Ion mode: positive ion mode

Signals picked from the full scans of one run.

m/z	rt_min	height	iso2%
337.272	14.52	8.1e0	-
482.468	14.53	1.1e1	-
186.980	14.54	3.4e1	-
580.574	14.54	1.0e1	-
487.350	14.54	8.2e0	-
553.536	14.54	8.1e0	-
660.633	14.54	1.2e1	-
578.547	14.54	9.4e0	-
183.955	14.54	8.1e0	-
592.577	14.55	1.3e1	-
182.182	14.55	1.3e1	-
548.522	14.55	9.1e0	-
101.506	14.56	1.6e1	-
578.186	14.57	7.1e0	-
522.493	14.58	1.3e1	-
112.087	14.58	9.9e0	-
505.258	14.59	3.3e1	-
110.017	14.59	1.1e1	-
112.518	14.60	3.6e1	-
142.991	14.60	2.5e1	-
338.338	14.60	1.7e1	-
182.190	14.60	1.5e1	-
596.597	14.60	1.1e1	-
590.571	14.60	1.0e1	-
290.605	14.60	8.1e0	-
145.954	14.60	3.5e1	-
496.477	14.61	1.1e1	-
113.964	14.61	9.1e0	-
223.989	14.62	2.9e1	-
271.095	14.62	1.2e1	-
506.238	14.62	1.1e1	-
285.904	14.62	7.1e0	-
101.964	14.62	7.1e0	-
138.970	14.63	1.2e1	-
117.962	14.64	1.1e1	-
115.967	14.65	2.4e1	-
338.341	14.65	1.4e1	-
641.112	14.65	1.0e1	-
478.426	14.65	9.1e0	-
186.979	14.65	3.4e1	-
110.018	14.65	1.6e1	-
567.544	14.65	9.1e0	-
516.437	14.65	7.1e0	-
580.576	14.66	1.9e1	-
380.331	14.66	1.0e1	-
536.512	14.67	1.6e1	-
467.253	14.67	1.4e1	-
102.126	14.67	7.1e0	-
541.184	14.68	3.6e1	-
638.654	14.68	1.6e1	-
582.585	14.68	1.3e1	-
271.591	14.68	9.1e0	-
540.189	14.69	2.3e1	-
494.468	14.69	1.6e1	-
270.595	14.69	1.4e1	-
666.673	14.69	8.8e0	-
245.877	14.70	2.7e1	-
578.547	14.70	1.7e1	-
338.341	14.70	1.4e1	-
682.358	14.70	1.3e1	-
623.609	14.70	9.1e0	-
690.682	14.71	1.0e1	-
223.989	14.71	2.5e1	-
290.610	14.71	1.6e1	-
518.471	14.71	1.4e1	-
537.182	14.71	1.0e1	-
507.472	14.71	9.1e0	-
620.617	14.72	1.4e1	-
506.247	14.73	2.1e1	-
378.356	14.73	1.3e1	-
146.982	14.73	9.1e0	-
115.962	14.74	2.1e1	-
590.564	14.74	1.6e1	-
534.490	14.74	1.3e1	-
577.528	14.74	1.1e1	-
448.255	14.75	5.9e1	-
480.441	14.75	2.0e1	-
566.564	14.75	1.5e1	-
650.654	14.75	1.5e1	-
508.483	14.75	1.4e1	-
433.227	14.75	1.2e1	-
186.981	14.76	3.3e1	-
496.477	14.76	2.0e1	-
606.591	14.76	1.7e1	-
336.309	14.76	8.1e0	-
448.248	14.76	5.5e1	-
634.600	14.76	1.3e1	-
313.915	14.76	1.0e1	-
578.174	14.76	1.0e1	-
586.523	14.76	8.1e0	-
492.455	14.77	1.4e1	-
620.601	14.77	1.3e1	-
546.488	14.77	1.2e1	-
534.476	14.77	1.2e1	-
271.092	14.78	2.3e1	-
101.007	14.78	1.5e1	-
685.117	14.78	1.4e1	-
621.606	14.78	1.2e1	-
602.553	14.78	1.2e1	-
542.563	14.78	8.1e0	-
156.991	14.78	8.1e0	-
401.302	14.78	8.1e0	-
580.578	14.79	2.2e1	-
312.256	14.79	1.5e1	-
100.958	14.79	1.2e1	-
525.527	14.79	1.0e1	-
569.584	14.79	9.1e0	-
110.019	14.80	1.0e1	-
536.180	14.80	9.1e0	-
137.963	14.80	8.1e0	-
619.588	14.81	1.0e1	-
186.983	14.82	3.7e1	-
552.547	14.82	1.9e1	-
568.586	14.82	1.7e1	-
142.991	14.82	2.1e1	-
110.016	14.82	1.5e1	-
576.538	14.82	1.4e1	-
114.013	14.82	1.1e1	-
570.575	14.82	8.6e0	-
247.879	14.82	7.1e0	-
604.573	14.83	2.0e1	-
482.462	14.83	1.5e1	-
662.650	14.83	1.5e1	-
628.564	14.84	1.5e1	-
167.986	14.84	7.1e0	-
638.632	14.85	1.5e1	-
117.960	14.85	1.1e1	-
290.611	14.85	1.0e1	-
624.624	14.86	1.7e1	-
188.985	14.86	7.1e0	-
564.548	14.87	2.1e1	-
454.433	14.87	1.1e1	-
311.252	14.87	4.1e1	-
620.620	14.87	2.4e1	-
467.265	14.87	1.6e1	-
538.526	14.88	2.1e1	-
534.494	14.88	2.0e1	-
599.482	14.88	1.0e1	-
433.219	14.88	1.0e1	-
245.880	14.89	3.8e1	-
142.994	14.89	2.8e1	-
520.489	14.89	2.1e1	-
509.492	14.89	9.1e0	-
648.636	14.90	1.9e1	-
100.956	14.90	1.3e1	-
271.093	14.90	1.1e1	-
124.964	14.90	9.1e0	-
408.366	14.90	8.1e0	-
634.619	14.91	1.9e1	-
607.569	14.91	1.2e1	-
102.514	14.91	7.1e0	-
576.538	14.92	1.9e1	-
635.600	14.92	1.0e1	-
478.435	14.92	7.6e0	-
616.558	14.93	1.8e1	-
637.650	14.93	1.7e1	-
313.897	14.93	1.3e1	-
188.977	14.93	9.1e0	-
113.517	14.93	8.1e0	-
144.983	14.93	3.3e1	-
522.502	14.93	2.0e1	-
641.114	14.93	1.0e1	-
507.264	14.94	3.6e1	-
145.956	14.94	3.1e1	-
686.644	14.94	8.1e0	-
510.503	14.95	2.0e1	-
494.822	14.95	1.3e1	-
596.599	14.96	2.6e1	-
524.506	14.96	2.4e1	-
338.336	14.96	1.9e1	-
518.458	14.96	1.7e1	-
453.785	14.96	1.5e1	-
380.336	14.96	1.4e1	-
125.973	14.96	1.1e1	-
186.978	14.97	5.2e1	-
522.494	14.97	2.3e1	-
101.505	14.97	1.9e1	-
505.250	14.98	2.7e1	-
241.888	14.98	2.4e1	-
636.637	14.98	2.2e1	-
482.456	14.98	1.9e1	-
618.597	14.98	1.9e1	-
558.492	14.98	1.4e1	-
538.511	14.98	3.0e1	-
580.573	14.98	2.8e1	-
247.874	14.98	1.4e1	-
149.022	14.98	9.7e0	-
541.197	14.99	4.3e1	-
564.545	14.99	2.6e1	-
610.624	14.99	2.1e1	-
568.567	14.99	1.7e1	-
424.360	14.99	1.2e1	-
578.553	15.00	2.4e1	-
101.965	15.00	1.4e1	-
467.278	15.01	3.4e1	-
592.561	15.01	2.3e1	-
156.993	15.01	2.0e1	-
154.967	15.01	1.0e1	-
335.281	15.01	9.1e0	-
223.989	15.02	3.7e1	-
